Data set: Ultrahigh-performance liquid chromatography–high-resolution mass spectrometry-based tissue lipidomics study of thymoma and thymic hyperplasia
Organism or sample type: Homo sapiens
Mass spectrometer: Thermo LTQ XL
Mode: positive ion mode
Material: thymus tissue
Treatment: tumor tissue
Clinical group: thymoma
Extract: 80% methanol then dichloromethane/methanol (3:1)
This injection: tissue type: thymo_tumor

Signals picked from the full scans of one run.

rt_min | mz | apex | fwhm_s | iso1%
2.13 | 460.267 | 1.7e4 | 52 | -
2.15 | 355.331 | 3.7e4 | 8 | 12
2.19 | 174.160 | 8.3e4 | 59 | -
2.20 | 168.123 | 1.4e4 | 154 | -
2.24 | 237.091 | 8.1e4 | 102 | -
2.24 | 123.055 | 6.1e4 | 28 | -
2.24 | 186.043 | 2.8e4 | 165 | -
2.24 | 860.663 | 1.2e4 | 9 | 38
2.26 | 104.106 | 8.4e4 | 7 | -
2.26 | 100.111 | 2.6e4 | 101 | -
2.28 | 431.177 | 2.0e4 | 9 | 19
2.31 | 171.149 | 5.3e4 | 249 | -
2.35 | 104.106 | 7.6e4 | 9 | -
2.35 | 117.138 | 7.1e4 | 21 | -
2.35 | 115.122 | 3.2e4 | 175 | -
2.44 | 145.169 | 6.8e4 | 5 | -
2.46 | 184.073 | 4.4e4 | 127 | -
2.52 | 104.106 | 7.3e4 | 13 | -
2.52 | 590.452 | 1.2e4 | 11 | 34
2.57 | 125.107 | 2.6e4 | 208 | -
2.57 | 182.985 | 1.2e4 | 120 | -
2.59 | 117.138 | 6.8e4 | 29 | -
2.59 | 130.158 | 3.5e4 | 198 | -
2.59 | 814.556 | 1.5e4 | 16 | 43
2.61 | 174.160 | 8.5e4 | 33 | -
2.61 | 177.033 | 6.9e4 | 107 | -
2.61 | 111.091 | 2.9e4 | 205 | -
2.63 | 145.169 | 7.7e4 | 20 | -
2.63 | 151.096 | 1.1e4 | 185 | -
2.65 | 420.358 | 1.3e4 | 9 | 25
2.66 | 123.055 | 6.3e4 | 23 | -
2.68 | 104.106 | 6.1e4 | 89 | -
2.72 | 241.252 | 3.3e4 | 10 | -
2.72 | 324.216 | 2.9e4 | 44 | -
2.72 | 126.054 | 1.5e4 | 219 | -
2.72 | 151.061 | 1.1e4 | 77 | -
2.74 | 240.268 | 6.5e4 | 10 | 9
2.74 | 283.299 | 3.6e4 | 9 | 13
2.79 | 266.284 | 1.3e4 | 10 | 13
2.83 | 516.423 | 1.1e4 | 25 | -
2.85 | 774.563 | 8.8e4 | 10 | 30
2.89 | 167.012 | 3.5e4 | 160 | -
2.89 | 383.362 | 2.7e4 | 8 | 21
2.90 | 174.160 | 8.2e4 | 12 | -
2.90 | 772.547 | 5.3e4 | 9 | 30
2.90 | 800.578 | 5.0e4 | 8 | 45
2.90 | 796.546 | 3.8e4 | 9 | 38
2.90 | 822.561 | 1.6e4 | 23 | 57
2.90 | 475.355 | 1.2e4 | 9 | 34
2.90 | 122.096 | 1.1e4 | 125 | -
2.94 | 312.325 | 5.7e4 | 6 | 15
2.96 | 338.341 | 1.2e5 | 8 | 15
2.96 | 649.659 | 6.8e4 | 6 | 28
2.96 | 675.675 | 5.5e4 | 6 | 31
2.96 | 623.642 | 1.8e4 | 6 | 48
2.96 | 355.367 | 1.1e4 | 6 | 17
2.98 | 798.563 | 8.9e4 | 12 | 31
2.98 | 446.374 | 1.9e4 | 11 | 24
2.98 | 383.398 | 1.3e4 | 10 | 23
3.01 | 311.305 | 1.5e4 | 9 | 14
3.08 | 145.169 | 7.8e4 | 14 | -
3.10 | 774.563 | 3.7e4 | 10 | -
3.18 | 195.122 | 2.1e4 | 191 | -
3.21 | 670.466 | 4.1e4 | 9 | 34
3.23 | 642.434 | 2.1e4 | 9 | 32
3.25 | 145.169 | 7.5e4 | 9 | -
3.29 | 174.160 | 8.1e4 | 9 | -
3.29 | 117.138 | 6.8e4 | 24 | -
3.29 | 141.113 | 1.9e4 | 125 | -
3.31 | 814.556 | 1.3e4 | 14 | 44
3.33 | 177.033 | 6.9e4 | 19 | -
3.33 | 536.501 | 1.4e4 | 25 | 27
3.34 | 174.160 | 8.8e4 | 10 | -
3.34 | 145.169 | 7.4e4 | 4 | -
3.36 | 772.546 | 1.6e4 | 12 | 41
3.40 | 488.393 | 3.4e4 | 9 | 20
3.42 | 516.424 | 1.1e5 | 9 | 17
3.44 | 434.374 | 1.2e5 | 13 | 20
3.44 | 415.356 | 9.5e4 | 10 | 16
3.44 | 433.366 | 6.0e4 | 9 | -
3.46 | 796.546 | 1.2e4 | 22 | -
3.51 | 145.169 | 7.8e4 | 13 | -
3.51 | 647.509 | 1.3e4 | 10 | 33
3.53 | 174.160 | 8.6e4 | 5 | 6
3.53 | 117.138 | 6.9e4 | 5 | 4
3.53 | 113.107 | 3.0e4 | 186 | -
3.53 | 144.101 | 2.3e4 | 204 | -
3.56 | 383.362 | 1.2e4 | 10 | 14
3.58 | 798.563 | 1.2e5 | 12 | 32
3.58 | 174.160 | 9.0e4 | 8 | -
3.58 | 462.393 | 7.4e4 | 9 | 13
3.60 | 842.586 | 1.2e4 | 15 | -
3.62 | 417.335 | 1.9e4 | 9 | 20
3.66 | 123.055 | 5.9e4 | 7 | -
3.71 | 824.577 | 3.1e4 | 21 | 47
3.71 | 673.526 | 2.1e4 | 10 | 30
3.75 | 137.045 | 4.9e4 | 132 | -
3.77 | 592.468 | 1.9e4 | 12 | 31
3.80 | 104.070 | 4.0e4 | 114 | -
3.82 | 174.160 | 8.9e4 | 69 | -
3.82 | 145.169 | 7.7e4 | 14 | -
3.88 | 268.300 | 5.0e4 | 21 | 13
3.90 | 121.122 | 6.5e4 | 52 | -
3.91 | 796.546 | 2.0e4 | 10 | 44
3.91 | 311.330 | 1.8e4 | 19 | 18
3.93 | 100.111 | 2.5e4 | 121 | -
3.95 | 836.540 | 1.3e4 | 24 | -
3.99 | 118.086 | 1.2e5 | 8 | -
4.02 | 670.467 | 1.2e5 | 8 | 27
4.02 | 121.122 | 7.1e4 | 15 | -
4.02 | 123.055 | 6.2e4 | 31 | -
4.02 | 330.336 | 3.6e4 | 122 | -
4.02 | 324.216 | 3.3e4 | 69 | -
4.02 | 822.561 | 1.3e4 | 11 | 40
4.04 | 429.404 | 7.5e4 | 66 | 17
4.04 | 145.169 | 7.2e4 | 29 | -
4.04 | 117.138 | 6.5e4 | 59 | -
4.04 | 110.059 | 2.2e4 | 250 | -
4.06 | 358.367 | 3.4e4 | 156 | -
4.08 | 798.563 | 1.1e5 | 14 | 38
4.10 | 774.561 | 1.5e4 | 26 | 42
4.15 | 279.159 | 9.0e4 | 248 | 11
4.15 | 556.528 | 7.4e4 | 8 | 23
4.19 | 469.364 | 5.4e4 | 7 | 21
4.19 | 893.757 | 4.3e4 | 7 | 54
4.20 | 492.440 | 9.5e4 | 12 | 22
4.20 | 915.738 | 3.4e4 | 7 | 54
4.20 | 464.408 | 2.1e4 | 7 | 19
4.26 | 367.335 | 1.9e4 | 5 | -
4.27 | 384.346 | 5.2e4 | 117 | -
4.27 | 453.332 | 1.8e4 | 8 | 20
4.29 | 504.439 | 3.7e4 | 6 | 21
4.29 | 812.541 | 3.0e4 | 16 | 40
4.31 | 661.525 | 1.6e4 | 8 | 38
4.33 | 808.582 | 1.2e4 | 7 | 33
4.36 | 802.593 | 4.4e4 | 8 | 41
4.38 | 828.551 | 1.5e4 | 11 | -
4.42 | 800.577 | 2.6e4 | 13 | 53
4.42 | 528.532 | 1.5e4 | 8 | 32
4.45 | 810.597 | 1.4e4 | 14 | 56
4.47 | 824.577 | 2.9e4 | 16 | -
4.47 | 924.556 | 1.7e4 | 9 | 49
4.52 | 826.594 | 7.5e4 | 8 | 43
4.52 | 719.567 | 2.4e4 | 11 | 38
4.54 | 798.562 | 3.0e4 | 11 | 41
4.54 | 796.546 | 1.2e4 | 8 | 53
4.57 | 121.122 | 9.1e4 | 26 | -
4.57 | 788.542 | 4.8e4 | 18 | 44
4.59 | 462.145 | 5.1e4 | 9 | 14
4.59 | 802.593 | 3.6e4 | 9 | 37
4.59 | 702.505 | 1.4e4 | 9 | 40
4.61 | 429.404 | 9.6e4 | 69 | 18
4.61 | 550.481 | 3.4e4 | 8 | 26
4.61 | 487.413 | 2.0e4 | 6 | 23
4.61 | 578.527 | 1.2e4 | 8 | 39
4.63 | 506.430 | 1.3e4 | 9 | 47
4.64 | 116.143 | 4.0e4 | 206 | -
4.68 | 436.341 | 1.1e5 | 58 | 17
4.70 | 123.055 | 6.1e4 | 40 | -
4.70 | 698.496 | 2.7e4 | 9 | 45
4.70 | 221.060 | 1.2e4 | 130 | -
4.72 | 670.465 | 2.1e4 | 8 | 29
4.72 | 530.345 | 1.9e4 | 45 | -
4.73 | 900.557 | 3.2e4 | 11 | 50
4.75 | 717.551 | 1.3e4 | 10 | 32
4.77 | 828.609 | 1.8e4 | 6 | 36
4.77 | 842.588 | 1.8e4 | 11 | 55
4.79 | 778.537 | 4.8e4 | 9 | 32
4.79 | 800.577 | 1.8e4 | 11 | 54
4.81 | 145.169 | 8.1e4 | 27 | -
4.81 | 810.598 | 1.7e4 | 13 | 45
4.81 | 138.054 | 1.5e4 | 192 | -
4.82 | 838.557 | 5.0e4 | 18 | 37
4.82 | 815.560 | 1.6e4 | 20 | 18
4.84 | 870.598 | 2.8e4 | 9 | 57
4.88 | 121.122 | 8.2e4 | 5 | -
4.88 | 814.557 | 3.3e4 | 20 | -
4.90 | 184.169 | 1.3e4 | 247 | -
4.91 | 145.169 | 7.6e4 | 14 | -
4.91 | 123.055 | 5.9e4 | 14 | -
4.95 | 826.594 | 9.4e4 | 16 | 39
4.97 | 876.556 | 1.2e4 | 11 | 40
4.98 | 697.522 | 2.0e4 | 8 | 43
4.98 | 745.504 | 1.5e4 | 9 | 42
4.98 | 766.535 | 1.2e4 | 13 | 42
5.02 | 121.122 | 9.8e4 | 11 | -
5.03 | 678.505 | 9.1e4 | 7 | 26
5.03 | 574.532 | 5.7e4 | 7 | 31
5.07 | 508.470 | 3.6e4 | 7 | 29
5.07 | 834.590 | 1.2e4 | 8 | 40
5.09 | 902.609 | 1.3e4 | 19 | -
5.09 | 769.545 | 1.1e4 | 13 | 41
5.10 | 701.580 | 2.1e4 | 11 | 41
5.14 | 723.538 | 1.7e4 | 9 | 40
5.17 | 121.122 | 9.9e4 | 6 | -
5.17 | 728.520 | 5.4e4 | 9 | 34
5.17 | 812.519 | 2.4e4 | 9 | 40
5.17 | 701.530 | 2.0e4 | 10 | 38
5.21 | 594.484 | 2.8e4 | 10 | 25
5.22 | 824.577 | 1.7e4 | 11 | 53
